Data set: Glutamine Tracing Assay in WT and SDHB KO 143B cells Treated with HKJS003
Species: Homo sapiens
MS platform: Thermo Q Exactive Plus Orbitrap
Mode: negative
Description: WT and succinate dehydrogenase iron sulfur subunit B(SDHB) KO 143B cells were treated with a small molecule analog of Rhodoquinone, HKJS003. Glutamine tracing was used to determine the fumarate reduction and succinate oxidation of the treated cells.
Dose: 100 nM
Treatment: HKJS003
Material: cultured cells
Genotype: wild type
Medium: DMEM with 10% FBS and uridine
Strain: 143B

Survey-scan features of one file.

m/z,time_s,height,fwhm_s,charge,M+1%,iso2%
182.996,575,2.1e5,35,-,-,-
287.995,575,1.3e5,9,-,-,-
155.070,575,8.5e4,32,-,-,-
475.990,575,7.3e4,22,-,-,-
158.924,576,4.5e5,7,-,-,-
117.009,576,4.0e5,4,-,-,-
136.018,576,1.9e5,10,-,-,-
183.067,576,1.8e5,26,-,-,-
110.043,576,1.5e5,26,-,-,-
96.976,576,1.5e5,11,-,-,-
96.937,576,1.2e5,16,-,-,-
358.003,576,8.7e4,11,-,-,-
149.054,576,7.5e4,13,-,-,-
116.079,576,6.8e4,10,-,-,-
336.062,576,6.7e4,11,-,-,-
316.869,577,9.3e4,14,-,-,-
298.859,577,6.3e4,13,-,-,-
96.965,578,3.4e5,10,-,-,-
74.023,578,2.9e5,11,-,-,-
222.057,578,2.0e5,16,-,-,-
275.022,578,2.0e5,9,-,-,-
223.056,578,1.9e5,10,-,-,-
135.067,578,1.1e5,7,-,-,-
242.990,578,9.8e4,8,-,-,-
241.987,578,9.5e4,13,-,-,-
274.026,578,7.2e4,7,-,-,-
478.922,578,7.0e4,14,-,-,-
295.989,578,6.6e4,13,-,-,-
164.115,578,6.5e4,55,-,-,-
519.053,578,5.8e4,10,-,-,-
319.037,578,3.6e5,13,-,-,-
380.945,578,8.0e4,10,-,-,-
98.973,579,4.7e5,17,-,-,-
92.033,579,4.4e5,11,-,-,-
390.901,579,3.6e5,14,-,-,-
71.013,579,3.3e5,14,-,-,-
278.032,579,2.3e5,9,-,-,-
374.957,579,1.8e5,11,-,-,-
196.950,579,1.7e5,17,-,-,-
74.998,579,1.5e5,11,-,-,-
73.019,579,1.4e5,13,-,-,-
488.878,579,1.3e5,13,-,-,-
96.999,579,1.2e5,17,-,-,-
146.045,579,1.1e5,9,-,-,-
281.042,579,1.0e5,7,-,-,-
230.991,579,1.0e5,10,-,-,-
476.959,579,6.4e4,19,-,-,-
610.801,581,1.6e5,14,-,-,-
278.975,581,1.5e5,14,-,-,-
364.945,581,1.4e5,10,-,-,-
282.045,581,1.4e5,8,-,-,-
72.992,581,1.3e5,16,-,-,-
178.939,581,1.0e5,14,-,-,-
129.031,581,9.3e4,7,-,-,-
261.038,581,9.0e4,10,-,-,-
376.952,581,8.6e4,11,-,-,-
173.118,581,8.3e4,35,-,-,-
277.977,581,7.3e4,10,-,-,-
234.985,581,6.8e4,13,-,-,-
279.035,581,1.8e5,10,-,-,-
276.980,582,2.9e5,14,-,-,-
232.990,582,2.2e5,10,-,-,-
429.021,582,2.2e5,14,1,16,-
165.019,582,1.5e5,13,-,-,-
198.917,582,1.5e5,30,-,-,-
238.977,582,1.3e5,13,-,-,-
136.018,582,1.2e5,6,-,-,-
200.986,582,7.6e4,6,-,-,-
126.055,582,7.1e4,9,-,-,-
447.818,582,6.9e4,14,-,-,-
388.891,582,6.3e4,11,-,-,-
136.990,584,1.6e5,59,-,-,-
269.916,584,1.3e5,11,-,-,-
496.187,584,1.2e5,10,-,-,-
99.008,584,9.7e4,33,-,-,-
410.149,584,9.0e4,26,-,-,-
472.934,584,7.8e4,14,-,-,-
129.018,584,7.3e4,6,-,-,-
303.013,584,6.4e4,7,-,-,-
322.986,584,1.2e5,14,-,-,-
534.805,584,1.0e5,20,-,-,-
225.061,585,5.0e5,13,-,-,-
412.883,585,3.4e5,19,-,-,-
150.979,585,3.2e5,13,-,-,-
412.870,585,1.7e5,20,-,-,-
251.105,585,1.3e5,5,-,-,-
436.828,585,1.3e5,19,-,-,-
260.125,585,1.0e5,14,-,-,-
236.096,585,9.8e4,27,-,-,-
252.100,585,9.4e4,13,-,-,-
258.100,585,8.3e4,10,-,-,-
308.058,585,8.1e4,20,-,-,-
510.861,585,7.2e4,20,-,-,-
409.071,585,6.3e4,23,-,-,-
238.073,585,6.3e4,7,-,-,-
454.839,585,7.0e4,26,-,-,-
495.183,586,4.9e5,13,-,-,-
236.903,586,4.5e5,13,-,-,-
409.146,586,4.1e5,27,-,-,-
467.152,586,2.1e5,10,1,17,-
266.922,586,9.7e4,11,-,-,-
509.199,587,2.9e5,12,1,26,-
314.113,587,6.9e4,9,-,-,-
108.056,588,2.6e5,14,-,-,-
277.033,588,2.4e5,10,-,-,-
179.884,588,1.9e5,30,-,-,-
160.062,588,1.8e5,13,-,-,-
229.084,588,1.7e5,7,-,-,-
170.046,588,1.3e5,12,-,-,-
135.067,588,1.3e5,13,-,-,-
115.014,588,1.2e5,13,-,-,-
244.084,588,1.2e5,7,-,-,-
215.093,588,1.2e5,12,-,-,-
313.116,588,1.1e5,10,-,-,-
129.031,588,1.1e5,7,-,-,-
326.935,588,1.1e5,10,-,-,-
230.068,588,9.5e4,14,-,-,-
246.968,588,8.8e4,9,-,-,-
299.015,588,7.4e4,10,-,-,-
227.068,588,7.2e4,7,-,-,-
257.080,588,7.1e4,4,-,-,-
238.109,588,7.0e4,4,-,-,-
296.127,588,6.9e4,4,-,-,-
153.066,588,6.3e4,6,-,-,-
245.079,588,6.0e4,3,-,-,-
222.078,588,5.7e4,12,-,-,-
254.105,588,5.7e4,4,-,-,-
423.162,588,3.9e5,27,1,24,5
395.130,588,1.3e5,26,-,-,-
239.105,588,1.2e5,9,-,-,-
434.865,588,7.4e4,24,-,-,-
144.056,589,5.1e5,14,-,-,-
146.035,589,5.0e5,12,-,-,-
146.071,589,5.0e5,12,-,-,-
160.051,589,5.0e5,14,-,-,-
173.046,589,4.8e5,13,-,-,-
119.024,589,4.5e5,13,-,-,-
173.083,589,4.4e5,13,-,-,-
174.946,589,4.4e5,77,-,-,-
201.078,589,4.4e5,10,-,-,-
194.900,589,4.4e5,19,-,-,-
210.078,589,4.1e5,12,-,-,-
116.024,589,3.9e5,13,-,-,-
216.089,589,3.7e5,13,-,-,-
158.046,589,3.5e5,13,-,-,-
214.073,589,3.5e5,12,-,-,-
184.062,589,3.5e5,13,-,-,-
174.067,589,3.4e5,9,-,-,-
228.089,589,3.3e5,8,-,-,-
190.073,589,3.3e5,14,-,-,-
117.020,589,3.3e5,7,-,-,-
213.089,589,3.2e5,13,-,-,-
135.055,589,3.1e5,13,-,-,-
120.019,589,3.1e5,10,-,-,-
147.030,589,3.0e5,9,-,-,-
89.013,589,3.0e5,9,-,-,-
191.057,589,2.9e5,12,-,-,-
123.019,589,2.9e5,14,-,-,-
135.030,589,2.9e5,13,-,-,-
225.089,589,2.8e5,14,-,-,-
156.056,589,2.8e5,12,-,-,-
212.094,589,2.8e5,12,-,-,-
200.094,589,2.8e5,12,-,-,-
196.062,589,2.8e5,12,-,-,-
166.061,589,2.7e5,13,-,-,-
119.060,589,2.6e5,14,-,-,-
134.071,589,2.6e5,14,-,-,-
211.073,589,2.5e5,12,-,-,-
183.067,589,2.5e5,13,-,-,-
191.093,589,2.4e5,10,-,-,-
159.030,589,2.4e5,12,-,-,-
158.035,589,2.4e5,10,-,-,-
200.057,589,2.3e5,13,-,-,-
178.062,589,2.3e5,12,-,-,-
203.093,589,2.2e5,12,-,-,-
174.078,589,2.2e5,12,-,-,-
165.077,589,2.2e5,10,-,-,-
193.073,589,2.2e5,14,-,-,-
176.046,589,2.1e5,12,-,-,-
226.073,589,2.1e5,4,-,-,-
155.036,589,2.1e5,12,-,-,-
199.062,589,2.0e5,12,-,-,-
158.071,589,1.8e5,12,-,-,-
169.051,589,1.8e5,12,-,-,-
164.082,589,1.8e5,13,-,-,-
237.089,589,1.8e5,13,-,-,-
142.040,589,1.7e5,12,-,-,-
177.041,589,1.7e5,7,-,-,-
255.100,589,1.7e5,9,-,-,-
176.057,589,1.7e5,12,-,-,-
176.082,589,1.6e5,10,-,-,-
387.010,589,1.6e5,9,-,-,-
199.073,589,1.6e5,12,-,-,-
224.094,589,1.6e5,8,-,-,-
137.046,589,1.6e5,7,-,-,-
203.057,589,1.5e5,12,-,-,-
182.047,589,1.5e5,12,-,-,-
241.084,589,1.5e5,12,-,-,-
230.105,589,1.5e5,13,-,-,-
172.051,589,1.5e5,9,-,-,-
232.084,589,1.5e5,4,-,-,-
204.089,589,1.4e5,12,-,-,-
188.093,589,1.4e5,10,-,-,-
243.100,589,1.4e5,22,-,-,-
162.030,589,1.4e5,10,-,-,-
242.105,589,1.4e5,9,-,-,-
185.046,589,1.4e5,12,-,-,-
207.088,589,1.3e5,12,-,-,-
219.089,589,1.3e5,7,-,-,-
227.105,589,1.3e5,6,-,-,-
123.030,589,1.3e5,9,-,-,-
148.062,589,1.3e5,12,-,-,-
149.035,589,1.3e5,7,-,-,-
218.068,589,1.3e5,12,-,-,-
149.054,589,1.3e5,13,-,-,-
174.041,589,1.2e5,4,-,-,-
190.062,589,1.2e5,12,-,-,-
257.116,589,1.2e5,8,-,-,-
217.073,589,1.2e5,10,-,-,-
180.077,589,1.1e5,9,-,-,-
115.029,589,1.1e5,10,-,-,-
212.057,589,1.1e5,6,-,-,-
282.111,589,1.1e5,6,-,-,-
153.030,589,1.1e5,9,-,-,-
223.074,589,1.1e5,13,-,-,-
218.104,589,1.1e5,16,-,-,-
253.085,589,1.1e5,9,-,-,-
246.100,589,1.0e5,7,-,-,-
187.073,589,9.4e4,13,-,-,-
187.097,589,9.3e4,12,-,-,-
220.084,589,9.3e4,7,-,-,-
231.100,589,8.8e4,7,-,-,-
239.069,589,8.6e4,4,-,-,-
269.116,589,8.4e4,14,-,-,-
266.116,589,8.2e4,7,-,-,-
249.090,589,7.9e4,4,-,-,-
234.100,589,7.8e4,7,-,-,-
273.111,589,7.7e4,9,-,-,-
271.095,589,7.6e4,9,-,-,-
226.110,589,7.3e4,10,-,-,-
281.116,589,7.3e4,6,-,-,-
294.111,589,7.1e4,7,-,-,-
264.101,589,6.6e4,10,-,-,-
268.096,589,6.5e4,10,-,-,-
356.862,589,6.4e4,12,-,-,-
256.084,589,6.4e4,4,-,-,-
232.902,589,6.3e4,7,-,-,-
233.068,589,6.2e4,4,-,-,-
231.089,589,6.2e4,13,-,-,-
229.073,589,6.2e4,9,-,-,-
227.093,589,5.8e4,7,-,-,-
437.177,590,2.6e5,24,1,23,-
278.982,590,9.5e4,10,-,-,-
198.893,591,2.2e5,32,-,-,-
226.996,591,1.2e5,11,-,-,-
208.084,591,1.2e5,13,-,-,-
274.141,591,1.1e5,13,-,-,-
265.148,591,9.3e4,39,-,-,-
176.889,591,9.0e4,27,-,-,-
394.847,591,5.8e4,14,-,-,-
603.967,591,8.4e4,16,1,21,-
203.067,592,2.2e5,16,-,-,-
117.019,592,1.9e5,14,-,-,-
152.985,592,1.2e5,25,-,-,-
314.881,592,1.2e5,13,-,-,-
354.839,592,1.2e5,25,-,-,-
723.914,592,1.0e5,13,-,-,-
267.100,592,1.0e5,10,-,-,-
535.038,594,2.9e5,10,1,18,-
545.970,594,1.6e5,13,1,32,23
76.003,594,1.4e5,14,-,-,-
388.959,594,8.8e4,12,-,-,-
159.102,594,6.7e4,13,-,-,-
263.476,595,5.1e5,12,2,28,-
117.068,595,6.1e4,10,-,-,-
732.048,595,6.0e4,6,-,-,-
426.023,595,4.0e5,14,-,-,-
573.964,595,2.6e5,12,1,30,-
625.935,595,1.8e5,13,1,40,29
184.998,597,1.1e5,12,-,-,-
530.950,597,1.1e5,12,1,49,-
264.474,597,1.0e5,14,-,-,-
129.031,597,8.0e4,6,-,-,-
90.970,597,7.9e4,27,-,-,-
169.098,597,7.3e4,7,-,-,-
94.992,597,6.7e4,6,-,-,-
213.149,597,6.4e4,13,-,-,-
323.029,598,8.9e4,14,-,-,-
502.921,599,1.0e5,12,1,24,-
286.478,599,8.0e4,13,-,-,-
83.013,599,7.0e4,16,-,-,-
99.925,599,6.9e4,10,-,-,-
117.074,599,6.7e4,19,-,-,-
164.115,599,6.3e4,7,-,-,-
663.025,599,6.2e4,13,-,-,-
664.974,600,3.8e5,10,1,28,9
569.055,600,2.2e5,13,1,46,9
587.031,600,1.4e5,13,1,17,-
563.033,600,1.2e5,14,1,17,-
685.008,601,1.9e5,13,1,21,-
272.000,602,2.5e5,17,1,5,-
99.044,602,6.5e4,12,-,-,-
200.173,602,6.1e4,14,-,-,-
76.003,604,1.5e5,4,-,-,-
190.048,604,1.2e5,12,-,-,-
137.046,604,1.1e5,12,-,-,-
112.998,604,5.8e4,9,-,-,-
296.820,604,2.2e5,27,1,29,6
371.926,604,5.8e4,13,-,-,-
155.036,605,1.4e5,12,-,-,-
180.077,605,1.1e5,9,-,-,-
172.051,605,1.0e5,12,-,-,-
176.057,605,9.8e4,10,-,-,-
218.104,605,9.8e4,10,-,-,-
143.036,605,9.7e4,9,-,-,-
217.073,605,9.7e4,13,-,-,-
149.054,605,9.3e4,10,-,-,-
141.030,605,9.2e4,22,-,-,-
215.093,605,8.3e4,10,-,-,-
192.061,605,8.3e4,14,-,-,-
201.089,605,8.2e4,6,-,-,-
96.965,605,8.2e4,10,-,-,-
158.054,605,8.0e4,10,-,-,-
219.088,605,7.8e4,9,-,-,-
132.039,605,7.8e4,9,-,-,-
212.057,605,7.6e4,10,-,-,-
144.019,605,7.0e4,10,-,-,-
151.039,605,6.7e4,14,-,-,-
87.019,605,6.7e4,16,-,-,-
193.065,605,6.4e4,6,-,-,-
289.116,605,6.1e4,9,-,-,-
159.030,607,1.4e5,12,-,-,-
185.046,607,1.0e5,12,-,-,-
170.046,607,8.9e4,13,-,-,-
115.029,607,7.9e4,10,-,-,-
129.031,607,6.5e4,7,-,-,-
187.073,607,6.4e4,10,-,-,-
426.013,607,5.9e4,9,-,-,-
149.035,608,1.1e5,13,-,-,-
362.051,608,1.1e5,10,-,-,-
218.068,608,8.9e4,10,-,-,-
190.062,608,8.5e4,14,-,-,-
418.970,608,8.3e4,11,1,17,-
96.044,608,7.0e4,7,-,-,-
319.044,610,3.9e5,13,1,11,-
338.989,610,6.4e4,13,-,-,-
111.044,610,6.0e4,22,-,-,-
241.012,610,2.5e5,12,-,-,-
571.199,610,6.7e4,13,1,29,-
153.091,611,6.6e4,20,-,-,-
213.149,611,6.5e4,14,-,-,-
159.102,611,6.3e4,10,-,-,-
476.959,612,1.2e5,13,1,10,-
349.054,613,2.3e5,17,-,-,-
378.982,614,2.1e5,13,1,7,-
308.101,614,2.0e5,12,-,-,-
416.967,614,1.8e5,10,1,10,-
199.001,614,1.3e5,14,-,-,-
337.000,614,1.0e5,12,-,-,-
169.086,614,7.1e4,23,-,-,-
111.008,614,5.9e4,12,-,-,-
406.078,614,5.7e4,10,-,-,-
563.114,614,3.2e5,9,1,20,-
430.098,614,2.7e5,10,-,-,-
425.081,614,2.0e5,13,-,-,-
431.094,614,1.5e5,12,1,27,-
541.035,614,6.7e4,10,-,-,-
585.215,614,6.2e4,14,-,-,-
285.073,615,4.9e5,11,-,-,-
401.061,615,3.8e5,11,1,16,-
615.260,615,2.1e5,12,1,36,8
629.276,615,1.7e5,10,-,-,-
99.044,615,6.6e4,58,-,-,-
96.965,615,5.8e4,19,-,-,-
309.097,616,1.4e5,9,-,-,-
445.016,617,1.4e5,12,-,-,-
290.090,617,7.0e4,12,-,-,-
403.009,617,3.8e5,12,1,20,3
601.245,617,7.1e4,19,1,41,-
286.077,617,6.6e4,12,-,-,-
630.279,617,5.8e4,12,-,-,-
172.062,618,4.6e5,16,-,-,-
201.078,618,3.0e5,15,-,-,-
184.062,618,2.9e5,13,-,-,-
158.046,618,2.8e5,15,-,-,-
213.089,618,2.7e5,15,-,-,-
225.089,618,2.3e5,15,-,-,-
117.019,618,2.2e5,7,-,-,-
188.057,618,2.2e5,15,-,-,-
108.038,618,2.2e5,25,-,-,-
169.051,618,2.1e5,7,-,-,-
199.062,618,1.8e5,10,-,-,-
147.030,618,1.8e5,13,-,-,-
158.035,618,1.8e5,12,-,-,-
89.013,618,1.8e5,12,-,-,-
199.073,618,1.6e5,10,-,-,-
205.073,618,1.6e5,15,-,-,-
226.073,618,1.5e5,10,-,-,-
241.084,618,1.5e5,8,-,-,-
200.057,618,1.4e5,16,-,-,-
